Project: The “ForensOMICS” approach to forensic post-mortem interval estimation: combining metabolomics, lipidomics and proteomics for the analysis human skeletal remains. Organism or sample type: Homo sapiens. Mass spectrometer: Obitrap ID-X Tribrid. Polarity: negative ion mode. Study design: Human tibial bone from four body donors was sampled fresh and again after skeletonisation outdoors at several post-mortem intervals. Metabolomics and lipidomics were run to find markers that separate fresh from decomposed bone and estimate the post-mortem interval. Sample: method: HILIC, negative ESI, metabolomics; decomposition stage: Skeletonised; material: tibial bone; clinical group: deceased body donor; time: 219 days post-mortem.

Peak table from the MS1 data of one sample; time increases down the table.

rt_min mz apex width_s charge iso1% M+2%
2.82 463.377 6.0e4 5 - - -
2.82 701.591 5.9e4 3 - - -
2.82 583.213 5.7e4 11 - - -
2.82 636.371 5.7e4 7 - - -
2.82 606.322 5.7e4 11 - - -
2.82 618.351 5.6e4 10 - - -
2.82 494.150 5.4e4 14 1 43 -
2.82 797.575 5.4e4 3 1 54 -
2.82 607.383 4.9e4 7 - - -
2.82 705.370 4.7e4 12 - - -
2.82 423.144 4.6e4 7 - - -
2.82 397.087 4.5e4 9 - - -
2.82 353.304 4.5e4 14 - - -
2.82 431.190 4.3e4 8 - - -
2.82 377.300 4.2e4 8 - - -
2.82 549.450 4.1e4 7 - - -
2.82 689.392 4.1e4 14 - - -
2.82 559.305 4.1e4 8 - - -
2.82 902.711 4.0e4 4 - - -
2.82 589.445 3.9e4 4 - - -
2.82 686.427 3.8e4 16 - - -
2.82 605.474 3.8e4 5 - - -
2.82 607.324 3.8e4 11 - - -
2.82 371.064 3.5e4 4 - - -
2.82 987.553 3.5e4 9 - - -
2.82 806.623 3.4e4 14 1 60 -
2.82 586.325 3.4e4 9 - - -
2.82 1004.548 3.4e4 7 - - -
2.82 551.358 3.3e4 5 - - -
2.82 358.149 3.1e4 12 - - -
2.82 400.305 3.0e4 5 - - -
2.82 614.391 3.0e4 11 - - -
2.82 468.301 2.9e4 6 - - -
2.82 589.151 2.9e4 3 - - -
2.82 571.335 2.9e4 6 - - -
2.82 505.334 2.7e4 12 - - -
2.83 411.268 7.6e4 7 - - -
2.83 374.130 5.9e4 4 - - -
2.83 649.371 5.7e4 5 - - -
2.83 536.348 4.1e4 4 - - -
2.83 463.325 4.1e4 11 - - -
2.83 613.488 3.7e4 5 - - -
2.83 765.535 3.6e4 11 - - -
2.83 413.265 3.5e4 4 - - -
2.83 477.322 3.4e4 8 - - -
2.83 659.313 3.2e4 3 - - -
2.83 586.469 3.1e4 4 - - -
2.83 457.367 2.7e4 14 - - -
2.84 503.372 1.5e5 6 1 35 -
2.84 596.498 9.5e4 5 1 31 -
2.84 772.483 7.0e4 14 - - -
2.84 600.373 6.5e4 16 1 47 -
2.84 441.279 5.5e4 6 1 31 -
2.84 422.111 5.5e4 11 - - -
2.84 400.094 5.5e4 7 - - -
2.84 625.259 4.8e4 8 - - -
2.84 469.127 4.7e4 14 - - -
2.84 989.047 4.7e4 9 - - -
2.84 477.156 4.2e4 56 - - -
2.84 402.263 4.2e4 5 - - -
2.84 705.478 4.0e4 9 - - -
2.84 534.283 3.6e4 9 - - -
2.84 776.182 3.4e4 4 - - -
2.84 409.289 3.3e4 7 - - -
2.84 375.255 3.2e4 10 - - -
2.85 527.303 1.4e5 4 1 37 -
2.85 573.450 1.2e5 7 1 35 -
2.85 511.174 1.2e5 14 1 37 -
2.85 683.450 1.1e5 14 1 59 53
2.85 1005.565 1.1e5 6 1 51 23
2.85 660.398 9.1e4 15 - - -
2.85 570.337 7.0e4 9 - - -
2.85 369.084 6.9e4 45 - - -
2.85 763.573 6.7e4 10 - - -
2.85 671.449 6.7e4 6 - - -
2.85 847.470 5.9e4 12 1 35 -
2.85 909.516 3.4e4 8 - - -
2.85 425.304 3.3e4 5 - - -
2.85 471.379 3.3e4 7 - - -
2.85 996.547 3.1e4 9 - - -
2.85 575.433 2.9e4 6 - - -
2.85 471.157 2.9e4 15 - - -
2.85 643.375 2.9e4 16 - - -
2.85 532.822 2.7e4 13 - - -
2.86 379.278 1.4e5 6 - - -
2.86 559.482 1.1e5 8 1 46 -
2.86 691.534 1.0e5 9 1 57 26
2.86 499.341 9.2e4 10 1 40 -
2.86 395.264 9.2e4 10 - - -
2.86 439.352 6.7e4 11 1 32 -
2.86 638.385 6.3e4 5 - - -
2.86 676.390 5.0e4 19 - - -
2.86 1023.565 5.0e4 8 - - -
2.86 490.323 4.5e4 6 - - -
2.86 452.860 4.4e4 14 - - -
2.86 480.308 4.2e4 5 - - -
2.86 572.342 4.2e4 8 - - -
2.86 537.487 4.0e4 4 - - -
2.86 580.528 4.0e4 4 - - -
2.86 825.104 3.7e4 5 - - -
2.86 713.127 3.6e4 5 - - -
2.86 405.335 2.9e4 12 - - -
2.86 474.156 2.9e4 56 - - -
2.86 546.310 2.8e4 11 - - -
2.86 777.179 2.8e4 5 - - -
2.86 537.199 2.8e4 10 - - -
2.87 730.436 1.4e5 15 - - -
2.87 481.424 7.7e4 5 1 34 -
2.87 805.620 6.3e4 10 - - -
2.87 908.513 5.9e4 7 2 88 -
2.87 775.180 5.8e4 5 - - -
2.87 595.257 5.3e4 5 - - -
2.87 362.939 3.0e4 13 - - -
2.88 526.865 9.1e4 20 - - -
2.88 648.368 8.2e4 16 - - -
2.88 653.461 7.1e4 6 1 58 -
2.88 785.609 7.0e4 6 1 71 -
2.88 688.389 6.2e4 12 - - -
2.88 594.852 5.5e4 27 - - -
2.88 434.326 5.1e4 3 - - -
2.88 1158.599 4.4e4 5 1 61 -
2.88 373.043 4.0e4 11 - - -
2.88 443.314 3.2e4 6 - - -
2.88 396.846 3.1e4 18 - - -
2.88 578.512 2.9e4 6 - - -
2.88 672.453 2.8e4 5 - - -
2.89 388.305 6.2e4 6 - - -
2.89 695.484 5.3e4 8 - - -
2.89 650.366 4.2e4 8 - - -
2.89 673.447 4.0e4 4 - - -
2.89 684.423 3.9e4 13 - - -
2.89 353.279 3.9e4 4 - - -
2.89 370.158 3.4e4 10 - - -
2.89 476.156 3.2e4 11 - - -
2.89 713.472 3.0e4 9 - - -
2.89 683.154 2.8e4 7 - - -
2.90 613.521 1.6e5 6 1 58 -
2.90 407.351 1.3e5 7 1 23 -
2.90 489.320 1.2e5 6 - - -
2.90 553.354 8.4e4 5 1 54 -
2.90 536.197 7.2e4 16 - - -
2.90 727.607 7.0e4 5 1 62 -
2.90 604.459 7.0e4 4 - - -
2.90 547.482 6.9e4 12 1 42 -
2.90 1131.580 6.6e4 6 1 63 44
2.90 642.376 5.6e4 15 - - -
2.90 563.502 5.5e4 3 - - -
2.90 452.311 4.7e4 7 1 34 -
2.90 1104.969 4.4e4 5 - - -
2.90 732.437 4.2e4 10 - - -
2.90 617.476 4.0e4 9 1 53 -
2.90 644.444 3.9e4 8 - - -
2.90 612.388 3.9e4 9 - - -
2.90 590.279 3.6e4 5 - - -
2.90 644.381 3.3e4 15 - - -
2.90 367.320 3.3e4 12 - - -
2.91 527.286 7.7e4 7 1 40 -
2.91 633.340 6.0e4 56 - - -
2.91 797.525 4.6e4 13 - - -
2.91 521.324 4.0e4 9 - - -
2.91 379.177 3.5e4 6 - - -
2.92 993.568 4.1e4 14 1 84 -
2.92 367.085 4.0e4 22 - - -
2.92 475.325 3.0e4 5 - - -
2.92 516.836 2.9e4 63 - - -
2.92 697.408 2.8e4 16 - - -
2.92 493.424 2.7e4 11 - - -
2.93 567.086 1.3e5 5 1 44 37
2.93 467.318 1.1e5 6 1 37 -
2.93 416.282 9.1e4 66 1 34 -
2.93 821.598 4.0e4 9 1 70 -
2.93 370.295 3.0e4 6 - - -
2.93 983.540 2.8e4 6 - - -
2.94 479.409 5.5e4 15 - - -
2.94 798.528 3.1e4 11 - - -
2.95 448.848 3.1e4 16 - - -
2.96 569.451 5.5e4 6 1 53 -
2.96 669.493 2.8e4 6 - - -
2.97 479.318 1.1e5 7 1 28 -
2.97 719.494 6.3e4 11 - - -
2.97 387.201 6.1e4 5 - - -
2.97 663.454 3.5e4 9 - - -
2.97 811.576 3.2e4 4 - - -
2.98 730.327 5.5e4 27 - - -
2.98 710.469 4.4e4 16 - - -
2.98 731.329 4.2e4 28 1 50 -
2.99 637.477 1.0e5 7 1 39 -
2.99 387.095 6.3e4 5 - - -
2.99 773.376 6.2e4 27 - - -
2.99 807.456 6.2e4 8 - - -
2.99 576.428 4.5e4 7 - - -
2.99 605.334 3.5e4 21 - - -
2.99 825.583 2.8e4 9 - - -
2.99 733.496 2.7e4 4 - - -
3.00 672.147 1.5e5 5 1 53 34
3.01 671.449 1.4e5 6 1 40 -
3.01 491.318 1.1e5 6 1 32 -
3.01 684.337 3.9e4 24 - - -
3.01 983.558 3.1e4 7 1 67 -
3.02 515.456 3.7e4 10 1 46 -
